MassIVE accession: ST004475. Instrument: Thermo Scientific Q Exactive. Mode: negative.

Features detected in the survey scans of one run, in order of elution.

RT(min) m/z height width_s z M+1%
16.50 137.072 1.1e5 2 - -
16.50 97.041 9.9e4 2 - -
16.50 150.056 9.7e4 7 - -
16.50 136.040 9.6e4 6 - -
16.50 138.067 9.2e4 2 - -
16.50 151.051 8.9e4 5 - -
16.50 124.040 7.4e4 6 - -
16.50 150.067 7.4e4 2 - -
16.50 165.078 7.4e4 2 - -
16.50 165.067 6.0e4 6 - -
16.50 163.076 5.6e4 2 - -
16.50 153.067 5.3e4 8 - -
16.50 122.061 5.3e4 2 - -
16.50 155.082 3.5e4 10 - -
16.50 167.082 3.3e4 4 - -
16.52 173.957 1.1e5 46 - -
16.53 271.228 1.0e5 2 - -
16.53 213.150 9.6e4 2 - -
16.53 159.103 6.7e4 9 - -
16.57 130.061 3.0e5 2 - -
16.57 94.030 2.9e5 2 - -
16.57 124.052 2.3e5 2 - -
16.57 135.045 2.1e5 6 - -
16.57 99.047 1.5e5 2 - -
16.57 269.212 1.4e5 2 - -
16.57 108.046 1.2e5 2 - -
16.57 137.072 1.1e5 2 - -
16.57 132.057 1.0e5 2 - -
16.57 297.243 9.5e4 2 - -
16.57 137.061 8.0e4 2 - -
16.57 271.228 8.0e4 3 - -
16.57 164.072 6.7e4 2 - -
16.57 158.082 4.9e4 21 - -
16.57 213.113 3.2e4 15 - -
16.65 253.924 2.9e4 131 - -
16.66 76.970 2.4e5 13 - -
16.67 190.936 2.8e4 23 - -
16.68 141.071 1.1e5 20 - -
16.74 390.294 7.6e4 44 - -
16.82 125.055 3.2e4 7 - -
16.85 197.012 3.0e4 10 - -
16.86 234.914 1.8e5 135 - -
16.91 127.948 4.9e4 138 - -
16.94 76.970 2.6e5 28 - -
16.96 96.939 7.3e4 26 - -
17.00 348.912 3.1e4 84 - -
17.03 300.870 3.5e4 78 - -
17.04 152.986 3.4e4 127 - -
17.06 140.963 1.1e5 33 - -
17.06 92.034 6.7e4 2 - -
17.06 77.015 5.4e4 4 - -
17.06 197.012 3.5e4 6 - -
17.06 127.015 2.8e4 4 - -
17.10 213.964 6.7e4 144 - -
17.11 158.082 3.0e4 24 - -
17.11 140.986 3.0e4 96 - -
17.19 76.970 2.7e5 13 - -
17.19 252.924 2.7e5 135 - -
17.22 130.061 2.8e5 2 - -
17.22 123.056 2.7e5 2 - -
17.22 108.046 1.7e5 2 - -
17.22 124.052 1.6e5 2 - -
17.22 99.047 1.3e5 2 - -
17.22 137.061 1.3e5 2 - -
17.22 269.212 1.2e5 2 - -
17.22 157.006 1.2e5 37 - -
17.22 132.057 1.1e5 4 - -
17.22 125.036 1.1e5 2 - -
17.22 118.030 1.1e5 2 - -
17.22 105.017 9.3e4 2 - -
17.22 144.045 8.5e4 2 - -
17.22 213.150 8.4e4 2 - -
17.22 124.040 8.1e4 2 - -
17.22 150.067 7.7e4 3 - -
17.22 297.243 7.6e4 5 - -
17.22 147.067 7.1e4 4 - -
17.22 346.260 6.9e4 5 - -
17.22 109.030 6.8e4 2 - -
17.22 151.051 6.6e4 2 - -
17.22 96.939 6.3e4 31 - -
17.22 165.067 6.1e4 3 - -
17.22 112.051 5.9e4 2 - -
17.22 122.061 5.7e4 2 - -
17.22 111.057 5.4e4 4 - -
17.22 84.009 5.1e4 8 - -
17.22 104.021 4.7e4 5 - -
17.22 191.113 3.9e4 12 - -
17.22 165.092 2.9e4 23 - -
17.22 187.134 2.9e4 9 - -
17.22 161.082 2.8e4 27 - -
17.22 138.056 2.7e4 12 - -
17.22 205.160 2.7e4 37 - -
17.22 227.165 2.7e4 16 - -
17.24 138.971 8.7e4 151 - -
17.26 116.035 1.1e5 3 - -
17.26 92.034 9.2e4 2 - -
17.26 90.028 6.7e4 5 - -
17.26 100.004 6.6e4 5 - -
17.26 77.015 6.5e4 4 - -
17.26 130.051 5.9e4 5 - -
17.27 98.025 1.7e5 5 - -
17.27 118.051 4.1e4 4 - -
17.27 141.030 2.7e4 5 - -
17.27 127.015 2.7e4 5 - -
17.30 120.038 1.3e5 2 - -
17.30 76.012 3.2e4 5 - -
17.30 127.997 3.2e4 7 - -
17.31 271.228 4.7e4 6 - -
17.33 142.996 3.5e4 42 - -
17.33 115.004 3.1e4 38 - -
17.35 273.883 7.4e4 29 - -
17.35 240.871 3.5e4 61 - -
17.39 192.911 2.4e5 106 - -
17.39 196.910 7.1e4 70 - -
17.40 196.903 1.1e5 68 - -
17.41 155.063 1.1e5 20 - -
17.41 141.070 1.0e5 6 - -
17.42 194.993 4.4e4 20 - -
17.42 274.880 2.7e4 23 - -
17.43 278.000 1.4e5 87 - -
17.44 196.904 7.7e4 26 - -
17.44 158.082 3.5e4 7 - -
17.44 131.091 2.9e4 10 - -
17.45 236.953 3.1e5 83 - -
17.47 247.990 4.7e4 60 - -
17.47 194.820 3.9e4 9 - -
17.47 177.903 3.2e4 63 - -
17.47 197.012 2.8e4 15 - -
17.50 124.052 1.4e5 4 - -
17.50 141.071 1.0e5 7 - -
17.50 269.212 9.9e4 5 - -
17.50 271.228 6.5e4 2 - -
17.50 172.098 3.0e4 7 - -
17.50 201.150 2.9e4 4 - -
17.51 315.927 3.3e4 56 - -
17.52 115.004 3.1e4 18 - -
17.53 94.951 8.3e4 33 - -
17.57 140.964 8.5e4 5 - -
17.57 96.939 5.1e4 4 - -
17.60 95.011 7.9e4 5 - -
17.60 188.905 3.1e4 136 - -
17.60 262.953 2.8e4 80 - -
17.61 330.902 4.5e4 72 - -
17.63 95.976 1.6e5 138 - -
17.68 95.010 9.0e4 6 - -
17.68 237.958 4.1e4 82 - -
17.69 237.950 1.4e5 85 - -
17.70 127.997 3.3e4 8 - -
17.71 232.925 8.6e4 87 - -
17.71 94.951 7.3e4 4 - -
17.72 208.935 2.4e5 63 - -
17.72 94.030 2.1e5 2 - -
17.72 130.061 1.9e5 2 - -
17.72 111.057 7.9e4 3 - -
17.72 137.072 7.4e4 4 - -
17.72 97.041 7.1e4 2 - -
17.72 99.047 5.7e4 2 - -
17.72 346.260 4.8e4 9 - -
17.72 391.021 4.7e4 4 - -
17.72 138.067 4.2e4 4 - -
17.72 112.051 3.8e4 6 - -
17.72 235.182 3.2e4 35 - -
17.73 141.071 9.0e4 4 - -
17.74 166.984 1.7e5 163 - -
17.74 154.939 8.3e4 5 - -
17.75 96.939 4.3e4 14 - -
17.75 194.819 2.7e4 14 - -
17.80 136.991 2.5e5 206 - -
17.80 156.005 2.5e5 183 - -
17.80 157.006 1.3e5 28 - -
17.80 210.932 8.4e4 64 - -
17.80 121.073 2.8e4 12 - -
17.81 124.052 1.4e5 3 - -
17.81 154.940 1.2e5 7 - -
17.81 269.212 9.9e4 2 - -
17.81 140.963 8.5e4 7 - -
17.81 271.228 6.3e4 2 - -
17.81 227.005 4.3e4 154 - -
17.81 120.987 3.4e4 44 - -
17.82 94.951 1.0e5 7 - -
17.83 157.976 5.0e4 126 - -
17.83 337.898 4.4e4 32 - -
17.83 165.041 2.8e4 40 - -
17.85 174.962 3.8e4 52 - -
17.86 335.902 5.1e4 24 - -
17.87 459.327 1.9e5 8 1 37
17.87 336.898 1.9e5 33 - -
17.87 95.010 1.0e5 7 - -
17.87 140.964 6.9e4 9 - -
17.87 96.985 6.2e4 51 - -
17.87 338.895 3.0e4 22 - -
17.88 154.941 1.0e5 5 - -
17.89 124.052 1.4e5 2 - -
17.89 271.228 5.9e4 2 - -
17.89 233.979 3.8e4 66 - -
17.89 158.082 3.1e4 7 - -
17.92 174.955 1.6e5 65 - -
17.92 519.348 6.8e4 8 1 43
17.92 522.322 6.8e4 9 - -
17.92 300.968 4.8e4 42 - -
17.92 357.938 2.9e4 47 - -
17.93 173.957 2.4e5 88 - -
17.94 156.944 6.1e4 67 - -
17.96 196.994 1.8e5 45 - -
17.96 165.040 3.0e4 7 - -
17.97 155.947 9.6e4 73 - -
17.97 200.023 3.8e4 66 - -
17.98 96.977 2.6e5 102 - -
17.98 95.010 1.1e5 11 - -
17.98 141.071 7.2e4 15 - -
18.00 130.957 4.4e4 44 - -
18.01 165.040 2.7e4 4 - -
18.04 155.064 9.6e4 6 - -
18.06 154.940 1.0e5 6 - -
18.09 430.390 2.0e5 14 1 26
18.10 114.936 7.8e4 20 - -
18.11 94.951 7.8e4 8 - -
18.12 402.359 8.6e4 13 1 26
18.13 157.006 1.1e5 72 - -
18.19 155.064 8.7e4 5 - -
18.19 95.011 7.4e4 6 - -
18.19 141.071 6.3e4 12 - -
18.20 173.957 1.4e5 50 - -
18.27 95.011 5.7e4 6 - -
18.27 141.071 5.4e4 6 - -
18.27 121.072 2.7e4 36 - -
18.28 140.964 5.8e4 7 - -
18.29 275.935 4.4e4 98 - -
18.31 155.063 8.2e4 4 - -
18.31 277.931 2.9e4 105 - -
18.36 380.905 6.5e4 84 - -
18.36 379.909 3.6e4 65 - -
18.36 83.001 3.2e4 11 - -
18.38 155.064 8.1e4 5 - -
18.38 141.070 5.8e4 4 - -
18.40 95.010 7.5e4 15 - -
18.46 154.940 7.9e4 10 - -
18.46 140.963 5.5e4 10 - -
18.52 86.000 2.9e5 60 - -
18.56 154.940 7.6e4 13 - -
18.57 94.951 7.5e4 13 - -
18.66 302.928 9.0e4 90 1 20
18.67 301.932 4.9e4 87 - -
18.67 118.918 2.9e4 60 - -
18.68 83.001 3.9e4 9 - -
18.68 258.975 3.9e4 93 - -
18.72 95.011 7.0e4 18 - -
18.72 155.064 6.9e4 18 - -
18.72 140.964 4.9e4 7 - -
18.72 248.973 4.1e4 56 - -
18.77 140.963 5.9e4 30 - -
18.78 94.951 6.0e4 4 - -
18.81 94.951 7.3e4 25 - -
18.81 154.940 7.0e4 22 - -
18.88 257.925 3.0e4 110 - -
19.01 83.049 4.4e4 34 - -
19.04 154.940 5.9e4 36 - -
19.04 94.951 5.9e4 34 - -
19.04 83.001 4.3e4 15 - -
19.11 141.070 5.2e4 10 - -
19.19 141.071 6.2e4 35 - -
19.34 94.951 4.2e4 7 - -
19.42 83.001 4.6e4 66 - -
19.45 141.071 7.1e4 8 - -
19.61 141.070 6.4e4 4 - -
19.67 83.049 4.2e4 8 - -
19.71 83.001 2.9e4 4 - -
19.72 141.071 8.3e4 8 - -
19.72 173.957 5.3e4 5 - -
19.87 141.071 6.8e4 6 - -
19.90 140.964 7.6e4 4 - -
